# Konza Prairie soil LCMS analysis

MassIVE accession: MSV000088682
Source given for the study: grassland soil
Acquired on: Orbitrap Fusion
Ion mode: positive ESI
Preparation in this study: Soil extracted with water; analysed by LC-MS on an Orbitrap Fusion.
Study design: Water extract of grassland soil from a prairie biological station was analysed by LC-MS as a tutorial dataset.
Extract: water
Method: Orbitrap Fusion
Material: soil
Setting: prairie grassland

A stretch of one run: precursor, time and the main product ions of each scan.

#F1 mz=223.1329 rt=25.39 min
66.9168 | 10% / 80.9485 | 13% / 83.0332 | 15% / 92.8939 | 23% / 95.0311 | 17% / 96.8906 | 11% / 104.9685 | 15% / 107.0495 | 28% / 109.0240 | 33% / 117.0094 | 10% / 119.0289 | 87% / 121.0652 | 31% / 123.0308 | 24% / 124.8759 | 9% / 130.9759 | 11% / 132.9596 | 23% / 135.0202 | 33% / 136.9645 | 13% / 145.0365 | 23% / 146.9870 | 20% / 148.9281 | 100% / 159.0009 | 27% / 162.9730 | 38% / 165.0165 | 19% / 177.0308 | 20% / 180.9317 | 13% / 190.9904 | 20% / 208.9005 | 16%

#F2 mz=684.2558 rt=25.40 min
72.9233 | 8% / 85.0018 | 46% / 90.9675 | 48% / 96.9135 | 36% / 126.9874 | 41% / 135.9096 | 6% / 144.9808 | 100% / 148.8848 | 6% / 163.0046 | 54% / 163.8625 | 5% / 205.0869 | 4% / 287.9167 | 3% / 358.2749 | 4% / 391.0966 | 3%

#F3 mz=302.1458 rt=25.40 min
58.9161 | 6% / 70.9589 | 4% / 86.8627 | 7% / 97.0901 | 4% / 111.0820 | 7% / 112.0285 | 4% / 115.0201 | 22% / 116.0038 | 44% / 127.0808 | 4% / 133.0544 | 4% / 137.0533 | 3% / 138.9647 | 5% / 143.9270 | 100% / 149.0245 | 7% / 158.9549 | 7% / 165.0321 | 4% / 184.1559 | 4% / 185.1283 | 4% / 188.0880 | 17% / 189.0268 | 5% / 202.0421 | 9% / 207.0559 | 5% / 208.9769 | 12% / 221.1748 | 4% / 223.8423 | 3% / 231.0672 | 4% / 249.1717 | 7% / 270.0049 | 5%

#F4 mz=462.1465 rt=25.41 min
73.0021 | 9% / 90.9868 | 7% / 148.8796 | 23% / 166.9710 | 6% / 223.0883 | 5% / 224.9803 | 8% / 324.7940 | 8% / 340.8878 | 34% / 342.7824 | 4% / 358.8589 | 100%

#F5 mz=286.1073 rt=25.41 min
56.9089 | 9% / 70.9888 | 5% / 118.9931 | 41% / 121.1079 | 7% / 123.1531 | 10% / 126.9672 | 6% / 138.9956 | 8% / 152.0757 | 9% / 156.0665 | 10% / 165.0816 | 6% / 168.9788 | 6% / 177.0621 | 6% / 187.1722 | 6% / 191.0477 | 7% / 193.1351 | 9% / 194.0471 | 9% / 195.0679 | 21% / 199.1551 | 19% / 205.0589 | 7% / 210.9082 | 5% / 222.0565 | 11% / 222.9927 | 89% / 225.0235 | 6% / 226.9641 | 43% / 233.1418 | 15% / 240.0620 | 100% / 241.0135 | 11% / 251.0782 | 14%

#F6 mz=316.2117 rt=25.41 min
66.9369 | 5% / 81.0629 | 6% / 83.9508 | 4% / 95.0127 | 8% / 100.1016 | 10% / 102.0627 | 100% / 111.0284 | 11% / 112.9572 | 19% / 116.0676 | 18% / 123.0510 | 29% / 125.0363 | 10% / 133.0336 | 8% / 147.0030 | 5% / 151.0017 | 7% / 152.9995 | 9% / 169.1091 | 10% / 171.1988 | 9% / 193.0239 | 6% / 193.9420 | 13% / 212.1357 | 6% / 235.1019 | 12% / 237.9645 | 23% / 245.1439 | 13% / 257.1158 | 4% / 263.1288 | 5% / 269.9935 | 17% / 284.0812 | 8% / 299.0482 | 5%

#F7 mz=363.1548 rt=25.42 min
69.9259 | 3% / 74.1019 | 4% / 118.9997 | 10% / 122.9022 | 14% / 136.1086 | 84% / 146.9929 | 15% / 149.0232 | 14% / 156.9402 | 3% / 164.9582 | 100% / 182.0458 | 28% / 184.1262 | 4% / 205.0742 | 8% / 220.2142 | 5% / 224.9902 | 4% / 228.9393 | 4% / 233.1836 | 4% / 240.9092 | 4% / 267.2726 | 3% / 271.0630 | 7% / 299.1297 | 7% / 302.0911 | 5% / 302.9958 | 5% / 313.2625 | 5% / 317.1668 | 3% / 318.0938 | 4% / 327.2502 | 3% / 331.0360 | 6%

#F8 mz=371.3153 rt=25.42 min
68.9522 | 10% / 82.9087 | 10% / 90.9683 | 10% / 101.0036 | 66% / 110.9489 | 53% / 128.9751 | 100% / 142.9105 | 23% / 146.8573 | 58% / 152.9247 | 14% / 165.0399 | 7% / 166.0268 | 11% / 183.1255 | 8% / 206.9379 | 8% / 210.1710 | 9% / 213.0849 | 10% / 263.0613 | 8% / 265.0714 | 7% / 268.1689 | 34% / 281.0861 | 8% / 285.0562 | 9% / 295.2524 | 9% / 303.9445 | 10% / 306.9968 | 12% / 310.9808 | 20% / 324.9278 | 13% / 336.2456 | 9% / 339.1508 | 13% / 353.0146 | 22%

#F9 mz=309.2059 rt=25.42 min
54.9625 | 32% / 82.9776 | 14% / 84.8791 | 14% / 107.0766 | 22% / 109.0120 | 30% / 111.8742 | 20% / 138.9657 | 23% / 140.8699 | 14% / 147.0131 | 18% / 149.0800 | 16% / 149.9551 | 23% / 150.9955 | 40% / 157.0013 | 13% / 159.0832 | 13% / 167.0000 | 22% / 171.1269 | 23% / 190.9283 | 14% / 195.0216 | 100% / 217.0187 | 26% / 222.1902 | 14% / 231.0826 | 31% / 245.0016 | 22% / 249.1289 | 14% / 260.0916 | 15% / 263.1209 | 21% / 277.1677 | 41% / 291.2106 | 63% / 292.2066 | 13%

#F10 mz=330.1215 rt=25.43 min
60.0151 | 14% / 68.9988 | 9% / 74.0346 | 13% / 80.9927 | 36% / 82.9271 | 13% / 86.8897 | 13% / 90.9566 | 75% / 94.9934 | 18% / 98.9238 | 14% / 111.0051 | 11% / 113.0262 | 13% / 115.0728 | 9% / 126.9896 | 23% / 139.8713 | 10% / 140.9796 | 23% / 148.8970 | 64% / 165.0692 | 13% / 166.9717 | 18% / 168.9915 | 10% / 182.1136 | 13% / 212.1171 | 11% / 223.0680 | 31% / 224.1567 | 9% / 225.0722 | 46% / 227.0345 | 31% / 250.0747 | 100% / 270.0526 | 34% / 277.3151 | 9%

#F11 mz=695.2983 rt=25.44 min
88.9721 | 10% / 95.0385 | 35% / 99.0871 | 8% / 125.9635 | 5% / 132.8953 | 7% / 137.9936 | 22% / 139.9978 | 4% / 147.0247 | 7% / 161.0257 | 7% / 181.9733 | 6% / 185.9334 | 12% / 191.9556 | 4% / 198.0144 | 4% / 204.1373 | 36% / 239.0811 | 8% / 257.0707 | 100% / 274.8896 | 8% / 286.1094 | 23% / 318.2932 | 6% / 323.1205 | 7% / 331.3507 | 8% / 352.8085 | 15% / 354.1280 | 14% / 365.8986 | 10% / 375.9686 | 6% / 421.0398 | 5% / 430.1263 | 6% / 489.3465 | 34%

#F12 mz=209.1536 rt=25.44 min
68.9778 | 3% / 81.0276 | 3% / 83.0221 | 4% / 95.0490 | 5% / 107.0612 | 11% / 109.0195 | 7% / 121.0516 | 10% / 123.0214 | 4% / 133.0903 | 5% / 134.9738 | 5% / 147.1646 | 3% / 149.0785 | 6% / 151.0006 | 100% / 173.0241 | 4% / 191.1095 | 14%

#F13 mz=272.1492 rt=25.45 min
68.9223 | 11% / 71.0228 | 12% / 80.9914 | 11% / 85.0278 | 9% / 95.0720 | 14% / 97.0744 | 16% / 107.1431 | 13% / 109.0844 | 14% / 111.1467 | 10% / 120.9286 | 15% / 135.0569 | 19% / 136.9962 | 17% / 139.0785 | 9% / 148.9643 | 12% / 159.0648 | 10% / 163.1541 | 10% / 173.0077 | 12% / 177.1492 | 14% / 179.0762 | 10% / 191.1128 | 18% / 195.1410 | 13% / 208.1081 | 19% / 209.0701 | 12% / 219.1542 | 22% / 225.9973 | 19% / 237.0580 | 10% / 240.1225 | 10% / 253.9934 | 100%

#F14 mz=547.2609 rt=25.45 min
82.9426 | 9% / 95.0972 | 28% / 127.0105 | 5% / 143.0135 | 5% / 167.9276 | 5% / 173.1476 | 6% / 182.2363 | 8% / 186.0336 | 34% / 205.0893 | 6% / 217.0616 | 12% / 218.1189 | 62% / 227.0760 | 28% / 240.0831 | 11% / 244.9667 | 7% / 246.1779 | 5% / 286.0875 | 15% / 286.8890 | 6% / 312.0834 | 5% / 318.1569 | 8% / 329.0648 | 6% / 334.0152 | 6% / 369.3131 | 6% / 371.2215 | 5% / 383.0412 | 5% / 444.1585 | 15% / 460.1376 | 6% / 503.2661 | 100% / 529.4753 | 8%

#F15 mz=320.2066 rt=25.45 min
82.8788 | 14% / 84.9410 | 8% / 93.1071 | 14% / 95.1091 | 13% / 96.9190 | 25% / 99.0420 | 50% / 101.0273 | 44% / 107.0242 | 27% / 109.0045 | 21% / 111.0210 | 29% / 113.0316 | 100% / 121.0266 | 27% / 122.9855 | 35% / 124.0930 | 35% / 125.1311 | 14% / 127.1548 | 26% / 139.0455 | 34% / 143.0547 | 11% / 148.9658 | 29% / 151.0356 | 9% / 166.9569 | 23% / 177.0566 | 13% / 183.2092 | 8% / 193.1797 | 10% / 239.1424 | 12% / 257.0263 | 16% / 287.9651 | 11% / 302.1729 | 19%

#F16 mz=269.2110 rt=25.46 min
56.9462 | 59% / 66.9795 | 30% / 68.9240 | 24% / 81.0447 | 43% / 83.0422 | 61% / 84.9672 | 49% / 93.0500 | 28% / 95.0381 | 24% / 96.9865 | 35% / 101.0181 | 46% / 107.0911 | 40% / 109.1071 | 39% / 111.0429 | 50% / 113.0967 | 54% / 120.9682 | 39% / 123.1010 | 100% / 133.0145 | 59% / 135.0303 | 40% / 137.0247 | 40% / 145.0484 | 22% / 147.1063 | 27% / 149.0748 | 34% / 151.0135 | 30% / 151.9645 | 35% / 152.9269 | 66% / 163.0188 | 27% / 191.0709 | 22% / 222.9087 | 37%

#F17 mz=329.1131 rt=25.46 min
85.0770 | 11% / 94.9806 | 11% / 98.8999 | 72% / 110.9861 | 10% / 122.9941 | 14% / 166.0041 | 11% / 186.0505 | 11% / 187.2378 | 13% / 194.9075 | 12% / 211.0561 | 50% / 212.0442 | 15% / 212.9825 | 22% / 222.0664 | 29% / 223.1135 | 25% / 237.0211 | 14% / 238.9898 | 13% / 239.9523 | 60% / 241.0309 | 11% / 242.9099 | 11% / 250.9189 | 13% / 252.8990 | 10% / 255.1265 | 14% / 267.3024 | 12% / 268.0606 | 10% / 269.0544 | 100% / 283.0576 | 14% / 285.9463 | 18% / 297.0140 | 14%

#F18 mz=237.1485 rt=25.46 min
57.0090 | 16% / 94.9626 | 7% / 97.0769 | 8% / 104.9055 | 10% / 107.0915 | 15% / 109.0164 | 8% / 110.9130 | 10% / 118.9970 | 64% / 121.0957 | 14% / 123.0940 | 21% / 132.9582 | 13% / 135.0261 | 20% / 137.0728 | 10% / 139.0256 | 8% / 147.0711 | 8% / 149.0638 | 20% / 150.9135 | 7% / 159.0798 | 19% / 160.9857 | 25% / 162.9465 | 14% / 172.9781 | 30% / 176.9861 | 16% / 191.1218 | 22% / 195.1503 | 9% / 203.0962 | 9% / 205.0402 | 20% / 219.0399 | 100% / 222.9965 | 32%

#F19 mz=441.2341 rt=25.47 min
69.9059 | 39% / 86.0450 | 12% / 97.0569 | 7% / 98.1315 | 8% / 116.1530 | 17% / 125.9630 | 5% / 135.9540 | 8% / 152.9081 | 6% / 154.1942 | 5% / 164.9974 | 7% / 165.9254 | 10% / 183.1109 | 47% / 194.9441 | 6% / 197.8779 | 4% / 211.0185 | 10% / 213.0900 | 21% / 216.9671 | 5% / 220.1098 | 6% / 231.0812 | 70% / 247.0756 | 5% / 258.1032 | 5% / 289.0128 | 5% / 304.3383 | 6% / 314.2181 | 6% / 317.1440 | 5% / 328.1172 | 100% / 361.0726 | 5% / 376.8902 | 7%

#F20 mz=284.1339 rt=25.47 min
86.9382 | 4% / 102.9467 | 38% / 151.9679 | 100% / 194.0037 | 11% / 209.0307 | 3% / 223.9756 | 4% / 238.0784 | 5%

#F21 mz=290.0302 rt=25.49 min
74.0540 | 3% / 123.0305 | 4% / 159.9734 | 4% / 169.0663 | 5% / 191.1130 | 3% / 249.9518 | 3% / 270.0345 | 32% / 288.0840 | 100%

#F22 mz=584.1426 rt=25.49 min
95.8921 | 8% / 112.0517 | 5% / 118.9437 | 15% / 126.0550 | 100% / 144.1114 | 10% / 151.9351 | 5% / 162.0578 | 34% / 165.1105 | 18% / 167.1941 | 9% / 181.8536 | 23% / 184.1396 | 14% / 212.9215 | 9% / 217.2331 | 5% / 242.1246 | 6% / 244.9983 | 11% / 254.7515 | 5% / 263.0454 | 10% / 271.2599 | 6% / 273.0883 | 43% / 279.0503 | 10% / 291.1110 | 8% / 303.0168 | 11% / 306.9624 | 44% / 333.7185 | 6% / 345.0163 | 6% / 353.0692 | 6% / 429.1733 | 7% / 463.9659 | 11%

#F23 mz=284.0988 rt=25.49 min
58.9078 | 4% / 86.9585 | 4% / 102.9681 | 31% / 147.0208 | 4% / 151.9371 | 100% / 193.9895 | 11% / 224.0989 | 4% / 238.0153 | 4%

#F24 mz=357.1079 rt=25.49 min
85.0094 | 22% / 124.0468 | 13% / 131.9335 | 16% / 194.2442 | 18% / 194.9938 | 66% / 196.0662 | 19% / 207.0508 | 19% / 211.0088 | 100% / 212.9906 | 18% / 222.0060 | 30% / 223.0212 | 18% / 224.0360 | 29% / 237.0558 | 20% / 238.0826 | 18% / 239.1270 | 27% / 240.1039 | 74% / 241.1140 | 18% / 249.0809 | 14% / 250.1324 | 13% / 251.9817 | 27% / 266.1851 | 27% / 267.1916 | 32% / 269.0455 | 46% / 279.9870 | 25% / 283.0027 | 16% / 297.0079 | 14% / 311.1106 | 12% / 339.0824 | 23%

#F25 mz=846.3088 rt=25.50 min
68.9227 | 9% / 85.0219 | 58% / 97.0444 | 7% / 98.9366 | 8% / 127.0642 | 14% / 144.8806 | 100% / 162.9424 | 16% / 163.9028 | 7% / 164.9334 | 5% / 203.8539 | 7% / 332.2382 | 7% / 355.0963 | 11% / 392.1028 | 9% / 465.0417 | 8%

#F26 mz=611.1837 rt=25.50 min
72.9707 | 7% / 90.9952 | 21% / 127.0268 | 10% / 136.9270 | 6% / 162.9279 | 5% / 167.0228 | 11% / 188.0280 | 5% / 212.9579 | 6% / 221.1258 | 47% / 222.1829 | 23% / 238.9685 | 15% / 239.9064 | 10% / 247.1433 | 7% / 281.0167 | 11% / 281.9880 | 6% / 285.1174 | 56% / 286.0602 | 39% / 299.0425 | 25% / 299.9164 | 17% / 306.3607 | 7% / 332.9527 | 6% / 345.7958 | 19% / 353.2941 | 6% / 355.1534 | 44% / 356.0524 | 100% / 401.0352 | 7% / 416.0731 | 5% / 420.0031 | 9%

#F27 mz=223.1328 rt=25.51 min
57.0116 | 13% / 69.0775 | 13% / 83.0416 | 15% / 95.0067 | 11% / 98.9598 | 8% / 104.9581 | 13% / 106.9948 | 28% / 108.9859 | 21% / 119.1195 | 35% / 120.9023 | 36% / 123.0425 | 23% / 125.0099 | 9% / 133.1666 | 10% / 134.8800 | 19% / 137.1283 | 12% / 138.9840 | 9% / 145.0180 | 18% / 147.0797 | 16% / 148.9312 | 100% / 149.9476 | 10% / 159.0433 | 11% / 163.0199 | 20% / 165.0689 | 16% / 177.0345 | 21% / 181.0311 | 13% / 190.9427 | 12% / 205.1188 | 29% / 209.0211 | 12%

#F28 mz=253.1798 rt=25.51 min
56.9417 | 20% / 90.8691 | 25% / 95.0028 | 49% / 96.9263 | 39% / 98.8710 | 19% / 104.9880 | 100% / 107.0511 | 27% / 110.0591 | 48% / 119.1122 | 20% / 123.0306 | 50% / 133.0572 | 30% / 136.9758 | 28% / 140.9982 | 92% / 147.0572 | 19% / 149.0071 | 29% / 151.0268 | 21% / 153.0715 | 29% / 161.0694 | 38% / 165.0922 | 18% / 174.9359 | 38% / 177.0750 | 22% / 178.9855 | 49% / 189.1453 | 29% / 193.1585 | 45% / 197.1481 | 32% / 207.0547 | 18% / 221.0613 | 99% / 235.0977 | 46%

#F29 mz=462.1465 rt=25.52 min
90.9793 | 11% / 104.9885 | 9% / 148.9116 | 24% / 201.0563 | 4% / 223.0128 | 7% / 225.1324 | 8% / 236.9126 | 4% / 325.0692 | 6% / 340.9359 | 45% / 342.9586 | 3% / 357.1747 | 4% / 358.2415 | 5% / 358.9191 | 100% / 360.0579 | 3% / 361.9366 | 4% / 364.1739 | 4% / 370.3056 | 3% / 429.0245 | 7%

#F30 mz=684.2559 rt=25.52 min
75.0376 | 10% / 85.0633 | 100% / 88.9583 | 7% / 91.0411 | 42% / 96.9491 | 52% / 126.9680 | 71% / 138.1554 | 6% / 139.0797 | 8% / 144.8759 | 77% / 150.0624 | 6% / 163.0034 | 90% / 164.9826 | 13% / 199.1359 | 8% / 222.0710 | 18% / 224.8959 | 22% / 237.1961 | 7% / 288.9508 | 28% / 295.1549 | 7% / 298.8372 | 11% / 303.2339 | 7% / 341.0277 | 9% / 355.0654 | 22% / 359.0083 | 26% / 389.0601 | 11% / 399.2384 | 15% / 399.8794 | 10% / 404.0423 | 6% / 407.2410 | 7%

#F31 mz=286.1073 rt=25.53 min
56.9377 | 11% / 95.0523 | 9% / 97.0392 | 9% / 109.0109 | 10% / 111.0125 | 8% / 119.0045 | 41% / 123.0359 | 16% / 135.1012 | 12% / 138.9260 | 15% / 147.0530 | 9% / 153.0867 | 11% / 154.9238 | 10% / 166.9823 | 8% / 181.0108 | 9% / 183.1597 | 11% / 191.1631 | 10% / 193.7988 | 8% / 195.1043 | 23% / 198.8843 | 16% / 205.0827 | 16% / 209.0774 | 12% / 223.0290 | 78% / 225.0143 | 9% / 226.9753 | 37% / 240.0236 | 100% / 242.0575 | 8% / 251.0547 | 10% / 254.1139 | 15%

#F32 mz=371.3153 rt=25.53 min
56.8934 | 21% / 71.0203 | 27% / 83.0528 | 13% / 89.1169 | 11% / 96.9825 | 11% / 101.0590 | 66% / 111.0114 | 76% / 128.9738 | 100% / 146.9334 | 77% / 158.9621 | 11% / 173.0011 | 18% / 207.9211 | 16% / 227.9762 | 13% / 234.0452 | 13% / 240.2047 | 11% / 245.1860 | 11% / 251.0854 | 11% / 268.3104 | 16% / 284.8556 | 28% / 292.9746 | 16% / 298.7750 | 13% / 307.0800 | 18% / 311.0564 | 17% / 317.1509 | 11% / 321.1841 | 13% / 325.1228 | 18% / 327.3184 | 11% / 339.2220 | 18%

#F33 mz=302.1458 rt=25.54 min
88.0688 | 23% / 94.9348 | 14% / 100.1011 | 15% / 111.0063 | 14% / 113.0267 | 17% / 116.1170 | 38% / 118.9854 | 12% / 120.9329 | 17% / 124.9876 | 12% / 126.9971 | 16% / 144.0274 | 100% / 148.9508 | 23% / 150.9715 | 13% / 162.8417 | 18% / 165.0453 | 12% / 188.1263 | 16% / 193.0171 | 12% / 203.1839 | 17% / 207.1074 | 22% / 209.0800 | 33% / 221.1385 | 12% / 224.0233 | 13% / 226.1807 | 13% / 231.0272 | 15% / 241.7443 | 14% / 249.0377 | 17% / 270.0526 | 14% / 302.1464 | 50%

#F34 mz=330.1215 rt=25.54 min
60.0284 | 11% / 80.9840 | 17% / 82.8787 | 11% / 90.9135 | 100% / 95.0109 | 18% / 98.8893 | 11% / 108.9566 | 12% / 113.0112 | 13% / 121.1134 | 18% / 126.9556 | 12% / 134.9676 | 10% / 136.0364 | 12% / 138.1332 | 24% / 141.0271 | 14% / 149.0455 | 42% / 152.8258 | 11% / 165.0422 | 11% / 167.0358 | 10% / 182.0014 | 16% / 185.0315 | 13% / 222.9921 | 37% / 224.8652 | 53% / 226.9133 | 39% / 238.0999 | 16% / 250.0993 | 60% / 270.1371 | 38% / 286.1348 | 10% / 298.2248 | 12%

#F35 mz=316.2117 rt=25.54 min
73.9863 | 10% / 82.9977 | 12% / 88.1000 | 19% / 100.0292 | 16% / 102.0065 | 100% / 107.0904 | 13% / 109.1031 | 12% / 111.0579 | 12% / 112.9823 | 31% / 116.0559 | 28% / 122.9096 | 36% / 125.0975 | 17% / 146.9543 | 12% / 153.0978 | 22% / 169.0226 | 12% / 179.1077 | 11% / 194.0146 | 16% / 203.0663 | 13% / 207.2018 | 16% / 217.0482 | 17% / 227.2221 | 13% / 234.9467 | 18% / 238.0194 | 26% / 241.9484 | 12% / 245.1147 | 20% / 263.1743 | 16% / 270.0523 | 18% / 298.1854 | 15%

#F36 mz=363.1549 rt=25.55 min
73.9174 | 11% / 82.9790 | 11% / 88.0471 | 12% / 118.8949 | 10% / 122.9630 | 13% / 135.9656 | 87% / 140.0847 | 9% / 146.9844 | 24% / 149.0124 | 19% / 149.9328 | 11% / 152.0712 | 9% / 164.9699 | 100% / 165.9361 | 12% / 166.8425 | 9% / 167.9843 | 9% / 181.8727 | 36% / 241.0595 | 14% / 251.1328 | 10% / 255.1342 | 11% / 260.9574 | 10% / 269.1497 | 13% / 271.1361 | 13% / 272.9007 | 13% / 286.0730 | 20% / 289.3326 | 9% / 301.1225 | 10% / 331.0559 | 9% / 345.3365 | 12%

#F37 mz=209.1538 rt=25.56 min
68.9793 | 4% / 83.1074 | 3% / 94.9951 | 6% / 107.0140 | 13% / 109.0777 | 8% / 121.0362 | 9% / 123.0383 | 3% / 133.0159 | 4% / 135.0450 | 6% / 147.0336 | 4% / 149.0646 | 6% / 151.0020 | 100% / 191.0768 | 15%

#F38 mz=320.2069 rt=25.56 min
68.9305 | 9% / 83.0560 | 14% / 84.9956 | 9% / 95.1035 | 21% / 96.9984 | 21% / 99.0207 | 42% / 100.9179 | 17% / 107.0752 | 22% / 110.9238 | 24% / 112.9080 | 100% / 114.9679 | 10% / 122.9587 | 45% / 123.9603 | 21% / 125.0416 | 13% / 126.9861 | 38% / 130.9914 | 9% / 136.9600 | 9% / 138.9821 | 31% / 139.8951 | 9% / 149.0917 | 23% / 167.0356 | 13% / 168.8783 | 11% / 175.0998 | 18% / 207.0527 | 10% / 246.0307 | 13% / 257.2999 | 10% / 274.1090 | 9% / 288.0009 | 14%

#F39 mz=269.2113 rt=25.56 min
69.0409 | 40% / 80.9730 | 52% / 84.8696 | 61% / 92.9956 | 37% / 95.0642 | 45% / 97.0886 | 71% / 100.9566 | 45% / 105.1056 | 28% / 106.9436 | 49% / 109.0536 | 83% / 113.0421 | 47% / 121.0590 | 46% / 123.0431 | 100% / 125.1612 | 44% / 133.0907 | 80% / 134.9969 | 50% / 147.0039 | 35% / 148.9866 | 46% / 150.9178 | 53% / 151.8907 | 41% / 152.9780 | 64% / 154.9734 | 32% / 187.0934 | 29% / 205.0269 | 47% / 223.0092 | 80% / 233.0703 | 27% / 236.9492 | 49% / 250.9985 | 53%

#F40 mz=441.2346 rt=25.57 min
68.9808 | 4% / 69.8876 | 29% / 73.9807 | 5% / 86.0286 | 10% / 98.1304 | 12% / 113.8957 | 5% / 126.1391 | 6% / 165.0264 | 5% / 166.0336 | 6% / 178.2304 | 6% / 182.1576 | 11% / 183.1820 | 21% / 208.1317 | 5% / 211.1313 | 16% / 213.1301 | 7% / 231.0952 | 55% / 247.0479 | 5% / 293.0914 | 4% / 307.1182 | 4% / 314.8691 | 5% / 328.2314 | 100% / 329.2267 | 4% / 334.0486 | 4% / 341.8873 | 6% / 388.2772 | 8% / 397.1899 | 5% / 423.1819 | 9% / 424.3563 | 4%

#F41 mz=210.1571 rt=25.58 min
68.8930 | 3% / 93.9204 | 4% / 95.0436 | 7% / 96.0461 | 7% / 106.0082 | 3% / 107.0863 | 7% / 108.0740 | 14% / 109.0775 | 5% / 110.0879 | 5% / 120.1137 | 3% / 121.0014 | 5% / 122.0817 | 9% / 123.0929 | 4% / 132.0517 | 3% / 133.9040 | 5% / 136.0673 | 5% / 140.0510 | 5% / 148.0994 | 6% / 150.0544 | 10% / 150.9887 | 34% / 151.9763 | 100% / 164.0370 | 10% / 174.1164 | 5% / 177.9243 | 6% / 182.1483 | 4% / 192.0458 | 20%

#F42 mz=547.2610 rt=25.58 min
131.0881 | 14% / 138.8952 | 11% / 173.0271 | 9% / 182.0497 | 7% / 185.9656 | 23% / 198.1487 | 7% / 218.2767 | 18% / 227.1117 | 8% / 250.9890 | 9% / 263.1058 | 9% / 279.2375 | 18% / 284.0718 | 16% / 286.1909 | 17% / 292.0244 | 7% / 304.1785 | 14% / 309.0417 | 8% / 312.1772 | 19% / 312.9040 | 7% / 332.2384 | 8% / 351.1166 | 9% / 354.0338 | 8% / 394.3596 | 9% / 399.0237 | 7% / 412.0382 | 10% / 460.1428 | 9% / 468.8748 | 13% / 497.1555 | 11% / 503.2925 | 100%

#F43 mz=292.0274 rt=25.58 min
82.9092 | 3% / 96.9544 | 3% / 99.0180 | 9% / 101.0074 | 4% / 107.1313 | 10% / 109.0021 | 7% / 123.1062 | 4% / 124.9718 | 4% / 138.9773 | 4% / 147.1364 | 6% / 153.1394 | 3% / 162.1286 | 4% / 163.0627 | 4% / 175.0510 | 4% / 186.0459 | 3% / 189.0044 | 5% / 196.8617 | 4% / 200.1710 | 4% / 218.1510 | 4% / 243.0940 | 5% / 248.0125 | 7% / 249.1267 | 3% / 256.8568 | 4% / 260.0680 | 11% / 272.0020 | 24% / 274.0621 | 14% / 278.1658 | 4% / 289.9150 | 100%

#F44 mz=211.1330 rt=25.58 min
66.9329 | 11% / 68.9710 | 26% / 70.9060 | 10% / 81.0072 | 29% / 90.9143 | 14% / 93.1203 | 19% / 95.0645 | 35% / 105.0074 | 29% / 107.0282 | 37% / 109.0728 | 55% / 118.9910 | 24% / 121.0818 | 20% / 123.0377 | 51% / 133.0219 | 39% / 135.1211 | 31% / 136.9850 | 28% / 147.1133 | 13% / 149.0110 | 15% / 150.9857 | 100% / 152.9658 | 33% / 155.0482 | 14% / 164.9208 | 60% / 169.0398 | 17% / 175.0327 | 16% / 178.9520 | 89% / 182.9574 | 14% / 193.0562 | 17% / 196.9690 | 13%

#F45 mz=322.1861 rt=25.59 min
54.9412 | 11% / 70.9814 | 12% / 79.0528 | 11% / 82.9709 | 31% / 94.9592 | 18% / 97.0436 | 20% / 111.0182 | 31% / 115.0027 | 14% / 123.0621 | 14% / 133.1127 | 15% / 148.8711 | 10% / 152.9170 | 11% / 171.0430 | 17% / 187.8735 | 15% / 214.7716 | 18% / 234.1537 | 8% / 235.9620 | 9% / 241.1713 | 15% / 246.1530 | 13% / 262.1184 | 14% / 269.1449 | 11% / 276.1855 | 16% / 278.2708 | 16% / 287.1212 | 13% / 290.1129 | 48% / 304.1444 | 23% / 308.2810 | 19% / 322.1867 | 100%

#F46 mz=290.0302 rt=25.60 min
169.0248 | 7% / 177.0891 | 3% / 258.0261 | 3% / 269.9704 | 29% / 287.9864 | 100%

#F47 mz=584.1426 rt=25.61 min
95.9561 | 8% / 118.9766 | 9% / 125.9278 | 100% / 135.9342 | 15% / 138.1245 | 5% / 157.1256 | 5% / 161.9693 | 22% / 164.9965 | 19% / 177.9968 | 5% / 181.0077 | 5% / 182.2048 | 12% / 183.9352 | 8% / 194.9057 | 13% / 224.9112 | 11% / 240.8727 | 5% / 245.1278 | 5% / 264.9549 | 5% / 270.9168 | 9% / 272.2019 | 5% / 273.1245 | 43% / 280.1597 | 12% / 301.0669 | 6% / 305.2646 | 7% / 307.0844 | 43% / 341.7971 | 12% / 400.0917 | 5% / 453.3613 | 12% / 457.0388 | 5%

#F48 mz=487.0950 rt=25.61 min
112.0534 | 9% / 125.9636 | 40% / 140.0401 | 71% / 155.0798 | 12% / 158.1254 | 10% / 167.9230 | 25% / 170.8661 | 15% / 197.0026 | 57% / 207.2416 | 10% / 213.9552 | 8% / 214.9284 | 100% / 221.8356 | 10% / 242.9605 | 72% / 264.2561 | 11% / 306.0566 | 9% / 312.1826 | 10% / 334.1616 | 11% / 338.1522 | 11% / 345.1708 | 9% / 359.9963 | 16% / 363.1794 | 10% / 373.1362 | 9% / 379.1830 | 17% / 396.9986 | 12% / 406.1104 | 12% / 410.8030 | 17% / 420.1555 | 9% / 428.0126 | 12%

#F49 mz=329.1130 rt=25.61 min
72.0864 | 5% / 97.0809 | 4% / 98.9110 | 100% / 100.9638 | 7% / 128.9357 | 4% / 144.9455 | 3% / 164.0433 | 5% / 165.0210 | 5% / 172.9470 | 4% / 176.9658 | 4% / 181.1475 | 4% / 185.1636 | 6% / 185.9859 | 6% / 197.0279 | 3% / 210.9606 | 20% / 213.0242 | 6% / 221.9545 | 5% / 223.0878 | 7% / 233.1284 | 4% / 237.1306 | 8% / 240.0371 | 12% / 250.9914 | 7% / 255.0324 | 9% / 268.1546 | 12% / 268.8445 | 15% / 283.0922 | 3% / 286.1723 | 4% / 297.1451 | 5%

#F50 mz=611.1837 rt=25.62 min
75.0413 | 8% / 91.0698 | 12% / 148.8572 | 7% / 149.8884 | 12% / 187.0873 | 11% / 219.8994 | 7% / 221.1620 | 64% / 222.0928 | 29% / 239.0747 | 14% / 240.0479 | 19% / 246.2688 | 7% / 264.7369 | 7% / 267.0963 | 8% / 268.0779 | 10% / 281.1282 | 16% / 284.9832 | 55% / 286.1627 | 58% / 298.8925 | 27% / 304.7543 | 8% / 315.9884 | 7% / 323.8548 | 6% / 344.9584 | 13% / 345.8752 | 8% / 355.0025 | 89% / 356.1081 | 100% / 372.2556 | 9% / 419.8246 | 20% / 474.0423 | 11%

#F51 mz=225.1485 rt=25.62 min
66.9126 | 9% / 68.9290 | 9% / 71.0271 | 12% / 83.0327 | 9% / 93.0170 | 15% / 94.9475 | 18% / 104.9570 | 51% / 107.0212 | 32% / 109.0575 | 39% / 119.0651 | 31% / 121.0324 | 37% / 123.0665 | 13% / 133.0273 | 13% / 135.0836 | 12% / 136.9667 | 20% / 145.0168 | 6% / 147.0527 | 26% / 149.0520 | 100% / 151.0804 | 6% / 161.0889 | 21% / 164.9054 | 33% / 174.0550 | 6% / 178.9380 | 13% / 189.1484 | 9% / 192.9733 | 13% / 194.0740 | 7% / 197.1241 | 43% / 207.1168 | 16%
